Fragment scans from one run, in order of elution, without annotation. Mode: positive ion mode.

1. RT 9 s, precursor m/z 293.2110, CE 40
* 62.3639, 5708
* 63.8362, 3064
* 96.0572, 3142
* 218.4784, 10000
* 218.5044, 9570
* 293.2119, 7227

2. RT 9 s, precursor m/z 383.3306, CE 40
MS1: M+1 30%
* 79.8758, 1603
* 81.0702, 3198
* 217.7776, 10000
* 217.8035, 2976
* 224.2280, 1486
* 300.9647, 3779
* 383.3304, 6597

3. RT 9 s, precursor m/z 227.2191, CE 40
* 59.0318, 10000
* 61.0112, 4038
* 69.0706, 4358
* 73.0474, 5581
* 75.0266, 4827
* 77.0423, 9868
* 91.0576, 9375
* 93.0371, 5938
* 105.0734, 4031
* 167.0692, 3362

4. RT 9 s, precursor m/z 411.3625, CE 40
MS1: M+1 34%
* 67.0281, 842
* 157.1523, 818
* 215.0511, 10000
* 243.0710, 988
* 300.9679, 2549
* 411.3593, 1407

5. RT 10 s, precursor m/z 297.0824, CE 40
* 62.9983, 1675
* 65.0547, 1650
* 134.1240, 1558
* 135.0439, 3059
* 139.0645, 1566
* 164.8116, 1687
* 195.7856, 1736
* 216.8700, 10000
* 216.8968, 5273

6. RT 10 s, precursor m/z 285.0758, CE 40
* 57.0709, 1489
* 59.0320, 3323
* 73.0474, 1906
* 75.0267, 6372
* 77.0423, 2522
* 91.0579, 2988
* 93.0371, 10000
* 117.0732, 4756
* 245.2285, 4314
* 285.0763, 4368

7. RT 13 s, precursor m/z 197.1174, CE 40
* 66.0079, 4521
* 79.0546, 6456
* 83.0856, 5747
* 95.0491, 5563
* 109.0653, 6594
* 137.0596, 10000
* 151.0387, 6405
* 155.0850, 6456
* 179.1062, 9679
* 197.1153, 8572

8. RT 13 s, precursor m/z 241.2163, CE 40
* 57.0706, 3406
* 81.0338, 4336
* 109.0285, 4827
* 149.1435, 2839
* 181.0495, 10000
* 196.0971, 3872

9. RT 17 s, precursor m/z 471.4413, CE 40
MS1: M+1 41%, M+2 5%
* 90.9536, 1235
* 167.0566, 1494
* 216.1892, 1776
* 216.2143, 10000
* 245.2322, 1648
* 263.8710, 1183
* 299.0959, 1256
* 300.9573, 2856
* 391.4182, 1289
* 471.4418, 1204

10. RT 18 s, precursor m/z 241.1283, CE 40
* 109.0283, 1855
* 181.0504, 5654
* 215.2675, 10000
* 233.9686, 1323

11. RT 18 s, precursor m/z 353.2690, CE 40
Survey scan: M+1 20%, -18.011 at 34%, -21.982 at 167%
* 77.9110, 5615
* 157.0360, 4331
* 274.8671, 4775
* 300.9484, 10000
* 300.9819, 6084
* 306.7971, 5083

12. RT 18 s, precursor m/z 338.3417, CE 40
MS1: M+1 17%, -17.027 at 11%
* 69.0702, 3096
* 95.0859, 3008
* 207.9165, 3071
* 219.1347, 10000
* 219.1617, 7085
* 300.9708, 3474
* 338.3381, 4175

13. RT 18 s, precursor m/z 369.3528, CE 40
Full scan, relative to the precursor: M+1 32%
* 81.0705, 4604
* 162.0077, 4165
* 186.6995, 3916
* 221.5058, 10000
* 221.5307, 9585
* 300.9567, 4397

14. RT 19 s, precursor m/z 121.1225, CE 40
* 51.4075, 6787
* 55.6384, 8950
* 56.0215, 8662
* 60.4614, 10000
* 62.3584, 9839
* 64.7969, 7217
* 73.4203, 8047
* 85.1696, 8296
* 99.1574, 7412
* 103.7703, 7363

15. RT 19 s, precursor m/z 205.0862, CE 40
* 58.0659, 10000
* 68.0499, 421
* 81.0339, 324
* 99.0440, 367
* 108.0807, 284
* 109.0283, 256
* 146.0598, 373
* 148.0751, 228
* 149.0228, 236
* 160.0758, 519

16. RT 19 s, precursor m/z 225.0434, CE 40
* 57.4582, 938
* 62.3789, 1553
* 95.0855, 1570
* 104.3659, 1102
* 119.0849, 1005
* 140.6974, 1106
* 216.5050, 10000
* 225.0430, 2886

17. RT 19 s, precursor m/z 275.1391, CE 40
* 62.4029, 2244
* 115.0162, 1450
* 124.7989, 1759
* 221.5147, 6284
* 275.1382, 10000

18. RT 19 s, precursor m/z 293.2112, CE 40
* 56.1570, 1648
* 57.6593, 1560
* 59.8236, 1564
* 62.3638, 2411
* 76.1638, 1515
* 122.0582, 1716
* 141.5563, 1584
* 218.4842, 10000
* 249.4011, 1649
* 293.2119, 2629

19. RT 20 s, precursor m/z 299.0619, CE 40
* 57.0705, 3037
* 71.0862, 2643
* 140.0188, 1464
* 214.2645, 10000

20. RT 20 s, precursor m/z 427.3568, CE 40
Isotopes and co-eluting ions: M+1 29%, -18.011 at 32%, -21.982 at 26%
* 81.0702, 6226
* 280.9246, 7524
* 281.9897, 7407
* 300.9476, 8687
* 427.3588, 10000

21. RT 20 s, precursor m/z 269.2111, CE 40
* 82.8689, 6797
* 91.8763, 6623
* 211.1092, 10000
* 221.8857, 6755

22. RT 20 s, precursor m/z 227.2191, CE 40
* 59.0319, 10000
* 61.0113, 4995
* 69.0704, 4478
* 73.0475, 2632
* 75.0266, 6763
* 77.0424, 7451
* 91.0577, 8530
* 93.0369, 7690

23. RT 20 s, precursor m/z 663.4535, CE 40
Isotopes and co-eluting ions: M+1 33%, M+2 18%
* 65.0628, 7749
* 107.1144, 8506
* 300.9458, 10000
* 543.1409, 9795

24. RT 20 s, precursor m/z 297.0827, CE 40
* 62.3682, 3459
* 73.6941, 2218
* 97.9679, 2695
* 217.7737, 10000
* 217.7992, 7227

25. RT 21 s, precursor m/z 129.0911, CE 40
* 59.1603, 7026
* 62.4046, 10000
* 92.4056, 7246
* 119.1059, 7148

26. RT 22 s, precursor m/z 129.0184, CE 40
* 54.2401, 4175
* 54.2849, 3909
* 57.2686, 4475
* 58.2937, 4514
* 62.3886, 10000
* 100.3451, 4319
* 115.0074, 4575

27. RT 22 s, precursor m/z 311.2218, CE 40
* 55.0552, 6720
* 121.0653, 10000
* 142.0261, 6124

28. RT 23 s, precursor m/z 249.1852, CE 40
* 51.0006, 4602
* 58.0658, 6034
* 66.0656, 4631
* 66.0802, 5264
* 160.0758, 10000

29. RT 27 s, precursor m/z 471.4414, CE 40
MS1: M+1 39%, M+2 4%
* 73.0474, 876
* 122.1589, 966
* 167.0560, 1198
* 216.2063, 10000
* 245.2302, 1699
* 300.9721, 2426

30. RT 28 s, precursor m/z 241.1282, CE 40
* 67.0550, 3770
* 81.0339, 4326
* 99.9264, 3440
* 109.0287, 6011
* 144.0191, 3301
* 181.0500, 10000

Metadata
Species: Triticum aestivum
Acquired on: Thermo Q Exactive HF-X Orbitrap
Method: positive polarity, C18
Strain: Zhoumai 22
Extract: 80% methanol
Material: grain
Sample: sample source: wheat grains; cultivar: ZM22
Dataset: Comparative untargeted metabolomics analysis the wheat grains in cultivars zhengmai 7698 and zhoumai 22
